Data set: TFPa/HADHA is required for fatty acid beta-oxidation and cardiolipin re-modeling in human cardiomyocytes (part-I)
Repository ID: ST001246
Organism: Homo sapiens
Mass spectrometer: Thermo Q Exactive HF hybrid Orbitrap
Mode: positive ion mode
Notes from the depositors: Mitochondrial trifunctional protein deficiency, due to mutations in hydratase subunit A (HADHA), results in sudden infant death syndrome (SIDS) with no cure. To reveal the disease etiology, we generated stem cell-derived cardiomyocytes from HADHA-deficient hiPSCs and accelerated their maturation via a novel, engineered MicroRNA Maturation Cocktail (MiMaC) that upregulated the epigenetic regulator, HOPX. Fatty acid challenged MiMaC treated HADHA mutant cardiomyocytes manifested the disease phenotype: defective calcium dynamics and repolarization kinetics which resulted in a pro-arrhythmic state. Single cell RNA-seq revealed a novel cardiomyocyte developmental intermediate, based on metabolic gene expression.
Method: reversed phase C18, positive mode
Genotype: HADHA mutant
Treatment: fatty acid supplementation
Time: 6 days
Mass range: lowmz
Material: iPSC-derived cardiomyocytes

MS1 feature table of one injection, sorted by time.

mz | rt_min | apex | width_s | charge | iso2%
1000.927 | 11.11 | 1.9e6 | 6 | 1 | 25
226.204 | 11.11 | 1.3e6 | 5 | 2 | -
219.700 | 11.11 | 1.2e6 | 4 | 2 | -
934.876 | 11.11 | 1.0e6 | 6 | 1 | -
226.455 | 11.11 | 8.3e5 | 4 | - | -
226.211 | 11.11 | 7.7e5 | 4 | 2 | -
605.550 | 11.11 | 7.5e5 | 4 | - | -
219.707 | 11.11 | 7.4e5 | 4 | 2 | -
886.821 | 11.11 | 7.3e5 | 6 | - | -
579.534 | 11.11 | 6.9e5 | 4 | 1 | -
219.951 | 11.11 | 6.8e5 | 4 | - | -
905.941 | 11.11 | 6.6e5 | 4 | - | -
226.462 | 11.11 | 5.2e5 | 4 | - | -
577.519 | 11.11 | 5.1e5 | 4 | - | -
606.554 | 11.11 | 5.0e5 | 2 | - | -
135.084 | 11.11 | 5.0e5 | 5 | - | -
219.958 | 11.11 | 4.2e5 | 4 | - | -
879.720 | 11.11 | 3.9e5 | 5 | - | -
232.708 | 11.11 | 3.9e5 | 4 | - | -
905.919 | 11.11 | 3.7e5 | 4 | - | -
968.749 | 11.11 | 3.4e5 | 4 | 1 | -
213.196 | 11.11 | 3.1e5 | 4 | - | -
304.208 | 11.12 | 5.4e5 | 3 | - | -
217.968 | 11.12 | 2.4e5 | 12 | - | -
961.898 | 11.13 | 5.8e5 | 7 | - | -
1015.945 | 11.13 | 4.5e5 | 8 | 1 | -
603.535 | 11.13 | 3.1e5 | 5 | 1 | -
551.503 | 11.13 | 3.0e5 | 2 | - | -
977.776 | 11.13 | 2.7e5 | 5 | - | -
578.523 | 11.13 | 2.4e5 | 4 | - | -
1059.914 | 11.13 | 2.2e5 | 4 | - | -
946.877 | 11.14 | 5.3e5 | 3 | - | -
912.795 | 11.14 | 3.4e5 | 7 | - | -
876.801 | 11.14 | 2.6e5 | 2 | - | -
214.071 | 11.14 | 2.3e5 | 5 | - | -
834.791 | 11.15 | 7.8e5 | 5 | - | -
279.152 | 11.15 | 6.3e5 | 4 | - | -
925.762 | 11.15 | 5.2e5 | 7 | 1 | -
938.853 | 11.15 | 3.4e5 | 3 | 1 | -
967.747 | 11.15 | 3.2e5 | 3 | - | -
149.016 | 11.15 | 2.3e5 | 1 | - | -
860.806 | 11.16 | 9.3e5 | 5 | 1 | -
808.774 | 11.16 | 3.0e5 | 3 | - | -
1058.910 | 11.16 | 2.4e5 | 3 | - | -
415.212 | 11.16 | 1.8e5 | 3 | - | -
214.080 | 11.17 | 1.4e6 | 12 | - | -
835.794 | 11.17 | 4.6e5 | 4 | - | -
214.952 | 11.17 | 2.3e5 | 2 | - | -
839.746 | 11.17 | 2.2e5 | 3 | - | -
865.762 | 11.17 | 2.1e5 | 5 | - | -
840.750 | 11.17 | 1.9e5 | 3 | - | -
213.232 | 11.17 | 1.7e5 | 3 | - | -
210.316 | 11.18 | 2.0e5 | 3 | - | -
214.109 | 11.19 | 2.4e5 | 10 | - | -
214.031 | 11.19 | 2.0e5 | 3 | - | -
301.195 | 11.19 | 1.9e5 | 6 | - | -
214.145 | 11.19 | 1.6e5 | 4 | - | -
752.749 | 11.20 | 3.7e5 | 5 | 1 | -
214.116 | 11.21 | 1.8e5 | 3 | - | -
369.352 | 11.22 | 1.5e6 | 5 | 1 | -
432.238 | 11.22 | 1.8e5 | 3 | - | -
727.637 | 11.23 | 9.5e5 | 4 | 1 | 15
353.252 | 11.23 | 2.8e5 | 24 | - | -
196.159 | 11.23 | 1.6e5 | 10 | - | -
987.835 | 11.24 | 1.4e6 | 6 | 1 | 24
838.814 | 11.24 | 1.1e6 | 4 | 1 | -
811.795 | 11.24 | 1.0e6 | 4 | 1 | -
864.829 | 11.24 | 1.0e6 | 5 | - | -
130.161 | 11.24 | 6.8e5 | 8 | - | -
1052.958 | 11.24 | 3.7e5 | 5 | 1 | 48
149.016 | 11.24 | 2.8e5 | 3 | - | -
130.153 | 11.24 | 2.4e5 | 13 | - | -
820.783 | 11.24 | 1.7e5 | 4 | - | -
350.254 | 11.24 | 2.5e5 | 3 | - | -
880.869 | 11.24 | 2.3e5 | 5 | - | -
419.316 | 11.24 | 2.1e5 | 12 | - | -
793.764 | 11.24 | 2.1e5 | 3 | - | -
138.128 | 11.24 | 1.9e5 | 2 | - | -
845.796 | 11.24 | 1.8e5 | 4 | - | -
239.212 | 11.24 | 1.8e5 | 4 | - | -
217.969 | 11.24 | 1.7e5 | 5 | - | -
998.907 | 11.24 | 1.7e5 | 4 | - | -
908.892 | 11.24 | 1.7e5 | 4 | - | -
226.217 | 11.25 | 1.8e5 | 10 | - | -
841.762 | 11.27 | 2.1e6 | 5 | 1 | 21
810.791 | 11.27 | 1.7e6 | 4 | - | -
867.777 | 11.27 | 1.6e6 | 6 | 1 | 21
563.540 | 11.27 | 1.5e6 | 5 | 1 | 12
537.524 | 11.27 | 1.2e6 | 4 | 1 | 6
1026.943 | 11.27 | 1.1e6 | 5 | 1 | 39
815.746 | 11.27 | 7.3e5 | 5 | 1 | -
1040.958 | 11.27 | 6.1e5 | 4 | 1 | 31
589.555 | 11.27 | 5.4e5 | 4 | 1 | -
977.793 | 11.27 | 3.4e5 | 5 | 1 | -
865.834 | 11.27 | 2.9e5 | 4 | - | -
819.780 | 11.27 | 2.9e5 | 4 | - | -
149.016 | 11.27 | 2.6e5 | 6 | - | -
1066.973 | 11.27 | 2.5e5 | 4 | - | -
866.816 | 11.27 | 2.2e5 | 4 | - | -
1012.925 | 11.27 | 2.1e5 | 4 | - | -
881.872 | 11.27 | 1.7e5 | 3 | - | -
1008.895 | 11.28 | 1.1e6 | 11 | 1 | 38
912.838 | 11.28 | 7.6e5 | 5 | 1 | -
906.885 | 11.28 | 7.3e5 | 5 | 1 | -
892.831 | 11.28 | 5.1e5 | 4 | 1 | 20
889.839 | 11.28 | 4.7e5 | 5 | 1 | -
932.902 | 11.28 | 4.5e5 | 5 | 1 | -
918.848 | 11.28 | 4.4e5 | 4 | 1 | 23
886.822 | 11.28 | 4.1e5 | 3 | - | -
920.900 | 11.28 | 3.8e5 | 4 | 1 | -
946.917 | 11.28 | 2.7e5 | 2 | 1 | -
192.074 | 11.28 | 2.4e5 | 2 | - | -
938.854 | 11.28 | 2.4e5 | 4 | - | -
944.864 | 11.28 | 2.1e5 | 3 | 1 | -
891.777 | 11.28 | 2.1e5 | 5 | 1 | -
748.696 | 11.28 | 1.9e5 | 4 | 1 | -
190.050 | 11.28 | 1.9e5 | 2 | - | -
339.236 | 11.28 | 1.6e5 | 4 | - | -
164.920 | 11.28 | 1.7e5 | 2 | - | -
304.209 | 11.29 | 2.4e5 | 4 | - | -
917.793 | 11.32 | 5.2e5 | 4 | 1 | -
277.910 | 11.32 | 1.7e5 | 9 | - | -
465.377 | 11.32 | 1.6e5 | 2 | - | -
144.175 | 11.33 | 8.9e5 | 118 | - | -
279.177 | 11.33 | 3.8e5 | 21 | - | -
214.105 | 11.33 | 4.3e5 | 18 | - | -
213.191 | 11.33 | 2.8e5 | 17 | - | -
256.821 | 11.33 | 2.4e5 | 6 | - | -
279.173 | 11.34 | 3.3e5 | 10 | - | -
227.206 | 11.34 | 2.1e5 | 12 | - | -
132.138 | 11.35 | 1.0e6 | 50 | 1 | -
303.147 | 11.35 | 2.8e5 | 7 | - | -
225.209 | 11.36 | 6.5e5 | 24 | - | -
214.952 | 11.36 | 2.0e5 | 2 | - | -
213.232 | 11.36 | 1.8e5 | 3 | - | -
371.315 | 11.36 | 1.8e5 | 5 | - | -
367.267 | 11.37 | 2.1e6 | 138 | 1 | -
492.405 | 11.37 | 1.6e6 | 48 | 1 | 4
352.248 | 11.37 | 1.3e6 | 27 | - | -
211.194 | 11.37 | 9.6e5 | 12 | - | -
323.196 | 11.37 | 7.4e5 | 23 | - | -
338.233 | 11.37 | 7.2e5 | 24 | - | -
1034.911 | 11.37 | 6.8e5 | 6 | 1 | 39
579.293 | 11.37 | 4.0e5 | 8 | - | -
1014.854 | 11.37 | 3.9e5 | 5 | - | -
766.764 | 11.37 | 3.8e5 | 4 | - | -
464.373 | 11.37 | 3.8e5 | 24 | - | -
151.027 | 11.37 | 3.1e5 | 12 | - | -
691.418 | 11.37 | 2.7e5 | 4 | 1 | -
429.240 | 11.37 | 2.6e5 | 4 | - | -
239.225 | 11.37 | 2.4e5 | 10 | - | -
663.453 | 11.37 | 2.3e5 | 7 | - | -
450.358 | 11.37 | 2.1e5 | 7 | - | -
216.923 | 11.38 | 6.3e5 | 24 | - | -
317.115 | 11.38 | 6.0e5 | 11 | 1 | -
893.793 | 11.38 | 4.9e5 | 3 | - | -
436.342 | 11.38 | 3.8e5 | 10 | - | -
1039.864 | 11.38 | 3.2e5 | 4 | 1 | -
371.240 | 11.38 | 2.6e5 | 8 | - | -
537.395 | 11.38 | 2.4e5 | 4 | - | -
342.168 | 11.38 | 1.7e5 | 3 | - | -
314.779 | 11.38 | 1.7e5 | 4 | - | -
771.720 | 11.38 | 1.7e5 | 3 | - | -
130.164 | 11.38 | 3.2e5 | 13 | - | -
214.109 | 11.38 | 2.7e5 | 3 | - | -
218.920 | 11.38 | 2.7e5 | 17 | - | -
158.154 | 11.38 | 2.3e5 | 8 | - | -
214.067 | 11.38 | 1.6e5 | 3 | - | -
208.891 | 11.38 | 1.6e5 | 8 | - | -
914.854 | 11.39 | 8.9e5 | 5 | 1 | 23
1013.851 | 11.39 | 4.2e5 | 5 | - | -
230.140 | 11.39 | 2.9e5 | 20 | - | -
149.016 | 11.39 | 2.9e5 | 5 | - | -
130.153 | 11.39 | 2.7e5 | 8 | - | -
767.768 | 11.39 | 2.4e5 | 3 | - | -
194.118 | 11.39 | 2.0e5 | 4 | - | -
254.824 | 11.39 | 1.9e5 | 7 | - | -
888.838 | 11.40 | 6.3e5 | 5 | - | -
919.808 | 11.40 | 5.7e5 | 4 | 1 | 28
226.951 | 11.40 | 5.4e5 | 24 | - | -
894.796 | 11.40 | 3.4e5 | 3 | - | -
435.322 | 11.40 | 3.1e5 | 19 | - | -
325.220 | 11.40 | 2.7e5 | 17 | - | -
153.139 | 11.41 | 2.4e5 | 24 | - | -
206.894 | 11.41 | 2.2e5 | 8 | - | -
210.312 | 11.41 | 1.8e5 | 7 | - | -
214.102 | 11.42 | 1.2e6 | 27 | - | -
149.030 | 11.42 | 2.9e5 | 10 | - | -
214.070 | 11.42 | 2.8e5 | 4 | - | -
142.004 | 11.42 | 2.3e5 | 12 | - | -
158.964 | 11.43 | 1.8e5 | 3 | - | -
214.113 | 11.43 | 1.6e5 | 6 | - | -
210.316 | 11.44 | 1.8e5 | 2 | - | -
1043.978 | 11.44 | 2.1e5 | 2 | - | -
196.145 | 11.44 | 1.6e5 | 5 | - | -
135.084 | 11.45 | 5.9e5 | 24 | - | -
149.030 | 11.45 | 2.8e5 | 2 | - | -
940.870 | 11.46 | 2.5e5 | 4 | 1 | -
304.208 | 11.46 | 2.8e5 | 3 | - | -
969.762 | 11.46 | 2.0e5 | 3 | 1 | -
